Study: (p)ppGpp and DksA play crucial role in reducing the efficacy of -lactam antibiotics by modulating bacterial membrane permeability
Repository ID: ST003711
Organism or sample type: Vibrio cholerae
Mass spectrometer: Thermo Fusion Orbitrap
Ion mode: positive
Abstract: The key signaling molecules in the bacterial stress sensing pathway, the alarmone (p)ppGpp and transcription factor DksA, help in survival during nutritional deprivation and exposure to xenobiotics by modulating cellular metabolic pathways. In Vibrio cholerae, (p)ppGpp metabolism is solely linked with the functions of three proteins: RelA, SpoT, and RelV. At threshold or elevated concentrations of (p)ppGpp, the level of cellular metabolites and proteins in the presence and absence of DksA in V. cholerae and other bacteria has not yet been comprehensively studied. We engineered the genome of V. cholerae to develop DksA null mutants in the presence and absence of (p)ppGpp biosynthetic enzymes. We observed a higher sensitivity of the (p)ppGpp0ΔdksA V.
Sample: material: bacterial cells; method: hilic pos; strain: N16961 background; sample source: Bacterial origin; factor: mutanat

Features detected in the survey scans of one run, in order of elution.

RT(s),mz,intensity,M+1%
1178,459.3084,1.1e4,-
1178,294.2065,9.6e3,-
1178,453.1675,8.8e3,-
1178,321.2062,8.2e3,-
1178,363.3106,8.0e3,-
1178,368.2198,7.2e3,-
1178,351.3300,6.9e3,-
1178,286.2378,6.6e3,-
1178,173.0821,6.2e3,-
1180,353.0787,3.5e4,-
1180,149.0598,3.5e4,-
1180,315.1227,3.4e4,20
1180,332.1493,3.3e4,-
1180,169.1336,3.3e4,-
1180,307.1905,2.7e4,-
1180,343.1541,2.5e4,-
1180,163.0754,2.4e4,-
1180,360.1806,2.1e4,-
1180,253.9795,2.1e4,-
1180,701.0054,1.8e4,-
1180,352.3211,1.8e4,-
1180,318.2064,1.6e4,-
1180,306.3004,1.5e4,-
1180,364.3421,1.4e4,-
1180,300.2897,1.3e4,-
1180,402.9556,1.3e4,-
1180,404.9554,1.2e4,-
1180,272.2584,1.2e4,-
1180,313.1435,1.1e4,-
1180,356.3160,1.0e4,-
1180,88.0217,9.9e3,-
1180,322.1803,9.8e3,-
1180,148.0250,9.7e3,-
1180,298.0575,9.6e3,-
1180,303.2894,9.6e3,-
1180,320.3160,9.5e3,-
1180,457.2716,7.6e3,-
1180,290.2690,7.5e3,-
1180,361.9815,7.1e3,-
1180,373.1283,4.8e3,-
1181,356.3524,6.9e4,27
1181,338.3418,6.9e4,22
1181,384.3473,5.7e4,24
1181,394.3083,4.0e4,33
1181,251.9811,4.0e4,-
1181,388.3423,4.0e4,24
1181,429.2403,3.4e4,-
1181,409.2716,3.3e4,26
1181,414.4056,2.8e4,35
1181,422.3032,2.5e4,35
1181,442.4005,1.9e4,34
1181,507.2278,1.6e4,-
1181,449.3375,1.2e4,-
1181,425.3051,1.2e4,-
1181,237.1962,1.1e4,-
1181,311.1642,6.8e3,-
1181,134.0635,5.5e3,-
1183,367.2381,5.3e4,30
1183,125.1074,3.4e4,-
1183,191.1040,1.3e4,-
1183,310.3105,9.0e3,-
1183,416.3736,7.7e3,-
1183,235.1230,7.4e3,-
1183,641.4447,6.0e3,-
1185,344.2657,2.3e4,-
1185,150.1125,1.8e4,-
1185,444.4050,1.5e4,-
1185,447.3471,1.0e4,-
1185,130.0863,5.3e3,-
1187,353.2224,4.5e4,21
1187,531.4079,3.6e4,36
1187,569.3637,1.4e4,37
1187,243.1829,7.7e3,-
1187,384.7722,6.1e3,-
1187,169.0374,5.4e3,-
1188,228.8179,1.1e4,-
1188,170.1540,8.9e3,-
1188,426.6944,7.0e3,-
1188,122.0965,6.9e3,-
1188,175.1572,5.7e3,-
1188,352.7619,5.0e3,-
1188,172.1445,4.9e3,-
1190,181.1699,6.5e4,12
1190,427.3783,1.8e4,-
1190,98.0714,7.5e3,-
1190,562.6273,6.7e3,-
1190,484.6529,6.1e3,-
1190,118.0945,6.1e3,-
1190,125.0710,5.8e3,-
1190,570.6798,4.9e3,-
1190,315.2121,4.7e3,-
1192,462.3613,1.8e4,27
1192,483.2907,8.6e3,-
1192,169.0761,7.7e3,-
1194,139.1230,2.8e4,-
1194,237.2325,1.7e4,-
1196,573.4662,2.1e4,-
1196,223.2169,1.6e4,-
1196,209.2012,1.6e4,-
1196,221.1384,7.1e3,-
1196,157.1336,6.0e3,-
1196,276.8316,5.4e3,-
1196,97.0762,5.1e3,-
1196,348.7590,4.8e3,-
1197,721.5069,7.1e4,48
1197,515.4131,4.6e4,30
1197,537.3949,8.7e3,-
1197,528.5379,6.2e3,-
1197,292.7979,6.1e3,-
1199,288.2898,3.1e4,17
1199,701.4097,2.9e4,39
1199,167.1543,2.1e4,-
1199,274.2741,1.9e4,-
1199,153.1387,1.6e4,-
1199,226.8208,1.5e4,-
1199,560.4709,1.1e4,-
1199,611.1849,9.7e3,55
1199,111.0918,9.6e3,-
1199,368.7225,6.6e3,-
1199,460.6265,6.3e3,-
1199,366.7250,5.4e3,-
1199,266.7530,5.4e3,-
1199,434.7468,4.7e3,-
1201,364.7331,6.8e3,-
1201,408.7230,5.8e3,-
1201,410.7205,5.7e3,-
1201,268.1041,5.5e3,-
1203,244.7919,1.7e4,-
1203,600.5200,1.0e4,-
1203,508.6792,4.9e3,-
1204,202.1802,3.4e4,-
1204,302.7507,1.7e4,-
1204,685.2037,1.6e4,71
1204,324.7405,1.5e4,-
1204,574.4695,7.8e3,-
1204,708.5117,7.6e3,62
1204,424.6969,7.0e3,-
1204,246.7897,6.7e3,-
1206,94.9297,4.8e4,-
1206,242.7948,2.3e4,-
1206,326.7379,1.4e4,-
1206,386.6940,7.1e3,-
1206,388.7202,5.4e3,-
1208,203.0855,9.6e3,-
1208,366.7306,6.9e3,-
1208,761.2200,6.6e3,-
1208,284.7795,5.2e3,-
1208,101.0962,5.1e3,-
1210,400.6705,1.6e4,-
1210,392.6580,1.1e4,-
1210,374.6860,9.3e3,-
1210,252.8055,7.3e3,-
1210,649.4807,6.2e3,-
1210,146.1653,5.6e3,-
1210,450.7207,4.9e3,-
1210,236.8315,4.8e3,-
1211,684.2032,2.7e4,-
1211,163.1230,1.1e4,-
1211,286.7766,6.2e3,-
1211,145.1336,5.6e3,-
1211,380.7070,5.6e3,-
1213,758.2219,2.9e4,61
1213,221.1107,2.4e4,-
1213,628.5514,1.2e4,-
1213,328.8069,5.0e3,-
1213,448.6185,4.9e3,-
1215,382.6989,1.3e4,-
1215,832.2407,1.0e4,-
1215,257.2476,6.0e3,-
1215,546.6533,5.3e3,-
1215,197.8733,5.3e3,-
1215,512.5772,5.2e3,-
1217,304.2999,1.4e4,-
1217,398.6731,1.1e4,-
1217,458.6290,8.5e3,-
1217,450.6163,7.0e3,-
1217,312.3626,4.7e3,-
1219,760.2194,1.4e4,-
1219,384.6964,1.3e4,-
1219,677.5117,6.4e3,-
1219,394.3468,5.7e3,-
1220,833.2410,7.2e3,-
1220,244.2636,7.2e3,-
1220,219.1743,6.8e3,-
1220,834.2390,6.6e3,-
1220,558.5854,5.4e3,-
1222,218.9433,1.6e4,-
1222,72.0809,1.2e4,-
1222,434.3127,1.1e4,43
1222,456.6026,8.4e3,-
1222,600.4724,7.0e3,-
1222,690.3797,6.1e3,-
1224,144.1384,1.3e4,-
1224,684.6139,7.9e3,-
1224,698.2556,6.4e3,-
1224,534.5590,5.9e3,-
1224,169.0374,5.6e3,-
1224,116.0707,5.2e3,-
1224,456.6317,4.8e3,-
1224,394.6550,4.8e3,-
1224,436.6472,4.8e3,-
1226,258.2792,2.3e4,-
1226,656.5825,1.2e4,45
1226,772.2740,5.6e3,-
1227,316.7274,1.7e4,-
1227,402.6681,9.4e3,-
1227,474.6031,7.4e3,-
1227,137.1074,5.6e3,-
1227,453.1675,5.4e3,-
1227,448.6186,4.8e3,-
1229,168.8622,1.1e4,-
1229,473.2648,8.3e3,-
1229,304.7481,7.6e3,-
1229,203.0811,7.1e3,-
1229,532.5618,6.3e3,-
1229,360.7093,5.9e3,-
1229,442.6552,5.5e3,-
1229,907.2598,4.7e3,-
1231,341.8146,1.4e4,47
1231,320.7222,1.1e4,-
1231,390.6600,9.2e3,-
1231,249.1962,6.5e3,-
1231,328.7356,6.4e3,-
1231,282.2793,6.0e3,-
1231,266.7531,5.7e3,-
1231,450.7206,4.6e3,-
1233,268.2384,1.4e4,-
1233,269.8138,6.0e3,-
1233,351.3301,4.8e3,-
1235,334.1121,2.1e4,-
1235,318.7248,2.0e4,-
1235,376.6837,1.2e4,-
1235,476.6005,4.9e3,-
1235,705.5431,4.8e3,-
1235,570.5357,4.7e3,-
1236,254.2227,2.6e4,18
1236,247.1805,1.4e4,-
1236,378.6810,8.3e3,-
1236,227.2118,6.8e3,-
1236,115.0503,4.9e3,-
1238,548.5356,5.8e3,-
1238,343.7463,4.6e3,-
1240,127.1231,7.7e3,-
1242,424.6969,6.5e3,-
1242,328.8069,5.7e3,-
1242,456.6316,4.7e3,-
1243,240.2071,2.1e4,-
1243,213.1961,1.3e4,-
1245,306.2721,6.4e3,-
1245,235.1905,5.6e3,-
1245,209.2013,4.8e3,-
1247,300.7534,1.4e4,-
1249,118.0944,6.5e3,-
1249,448.6870,4.9e3,-
1249,402.2124,4.6e3,-
1252,226.1914,4.1e4,17
1252,896.7709,4.9e3,-
1254,185.1648,1.9e4,-
1254,212.1183,8.7e3,-
1254,198.1601,6.4e3,-
1254,200.1839,5.8e3,-
1254,568.5387,4.9e3,-
1256,342.3163,6.6e3,-
1258,182.1904,1.6e4,-
1258,538.1627,6.0e3,-
1261,206.1540,7.3e3,-
1261,381.2174,5.3e3,-
1263,246.7897,5.6e3,-
1266,212.1757,1.9e4,-
1266,115.0503,5.2e3,-
1266,703.4217,4.7e3,-
1268,155.1543,6.6e3,-
1268,388.7315,5.6e3,-
1268,680.3978,5.2e3,-
1268,347.3157,5.1e3,-
1268,232.1445,4.6e3,-
1270,90.0551,4.6e3,-
1272,766.3096,7.1e3,-
1272,557.5543,5.4e3,-
1274,192.1747,6.3e3,-
1275,425.6633,6.5e3,-
1275,139.1231,5.9e3,-
1275,631.4866,5.5e3,-
1275,584.4736,4.9e3,-
1275,228.8130,4.6e3,-
1277,524.5437,6.1e3,-
1277,403.1108,6.0e3,-
1277,629.4896,5.9e3,-
1277,191.1179,5.8e3,-
1277,735.3698,4.9e3,-
1277,770.3040,4.9e3,-
1277,390.7289,4.8e3,-
1277,153.1387,4.7e3,-
1277,108.0809,4.6e3,-
1279,532.5325,5.7e3,-
1279,795.3257,5.6e3,-
1279,737.3671,5.2e3,-
1281,246.1602,6.7e3,-
1281,203.0855,6.0e3,-
1281,403.6971,5.8e3,-
1281,663.4348,5.0e3,-
1281,98.0714,4.8e3,-
1284,329.7646,5.8e3,-
1284,361.9815,5.3e3,-
1286,512.5639,5.5e3,-
1288,192.1383,1.6e4,-
1288,752.3331,4.9e3,-
1288,382.6701,4.7e3,-
1290,351.3300,5.5e3,-
1290,511.1942,5.0e3,-
1291,178.1227,3.4e4,12
1291,473.2646,1.8e4,-
1291,433.2417,6.5e3,-
1291,659.4400,6.2e3,-
1291,658.5093,5.3e3,-
1293,567.5364,6.8e3,-
1293,583.5104,5.6e3,-
1293,230.8101,5.2e3,-
1293,686.2007,4.7e3,-
1295,137.1074,4.9e3,-
1295,286.2378,4.6e3,-
1297,381.2174,5.4e3,-
1297,706.3534,4.7e3,-
1298,538.1624,5.8e3,-
1298,221.1384,5.2e3,-
1300,436.6339,5.9e3,-
1300,240.8662,5.6e3,-
1302,627.4923,5.2e3,-
1304,306.2721,5.3e3,-
1304,974.1305,5.1e3,-
1305,143.1180,6.1e4,-
1305,586.4969,5.4e3,-
1305,73.0762,4.8e3,-
1305,139.0695,4.7e3,-
1305,117.1387,4.7e3,-
1307,184.1445,4.1e4,-
1307,101.1074,6.8e3,-
1307,978.1243,5.6e3,-
1307,735.3699,4.9e3,-
1309,112.0758,4.8e3,-
1309,115.0503,4.8e3,-
1311,953.2009,5.6e3,-
1311,909.3449,4.5e3,-
1313,178.1339,1.1e4,-
1313,190.8232,6.5e3,-
1313,407.6916,6.1e3,-
1314,947.2848,5.9e3,-
1314,477.6298,5.3e3,-
1316,721.3931,7.1e3,-
1316,331.7618,6.1e3,-
1316,966.2171,5.7e3,-
1316,310.3105,4.9e3,-
1320,144.1213,6.9e3,-
1320,712.3455,5.9e3,-
1320,557.5540,4.7e3,-
1320,330.9487,4.6e3,-
1321,425.6631,6.4e3,-
1321,403.6971,5.6e3,-
1321,329.1726,5.0e3,-
1321,192.1747,5.0e3,-
1323,524.5434,5.6e3,-
1325,273.1672,5.4e3,-
1325,131.0816,5.0e3,-
1325,702.4132,4.7e3,-
1325,111.0554,4.6e3,-
1327,351.3300,4.9e3,-
1328,873.4780,5.9e3,-
1328,467.1679,4.9e3,-
1328,941.2935,4.7e3,-
1328,276.1958,4.6e3,-
1330,128.1435,1.6e4,-
1330,99.1170,5.5e3,-
1330,153.1274,4.9e3,-
1330,819.3635,4.9e3,-
1330,451.1731,4.7e3,-
1332,124.0870,5.8e3,-
1334,226.1802,5.5e3,-
1336,614.4502,5.3e3,-
1336,960.1546,5.0e3,-
1337,464.6613,6.3e3,-
1339,946.2483,6.6e3,-
1339,400.6415,6.2e3,-
1339,81.0449,5.5e3,-
1339,438.6313,5.3e3,-
1339,706.3537,4.8e3,-
1341,850.5512,6.2e3,-
1341,933.3080,5.0e3,-
1343,777.8522,5.7e3,-
1343,226.1590,5.6e3,-
1343,425.6631,5.3e3,-
1344,99.1170,5.4e3,-
1344,310.3105,4.6e3,-
1346,434.3128,3.0e4,26
1346,115.0869,5.3e3,-
1350,849.5903,4.7e3,-
1352,262.1802,4.8e3,-
1353,220.9414,6.0e3,-
1355,876.5075,5.4e3,-
1355,823.7054,5.0e3,-
1355,144.1384,5.0e3,-
1355,329.1726,4.8e3,-
1357,108.0809,5.2e3,-
1359,138.9384,3.5e4,-
1362,526.4315,5.7e3,-
1364,680.3981,6.0e3,-
1364,372.3192,4.9e3,-
1368,414.2154,2.4e4,-
1368,686.2012,5.2e3,-
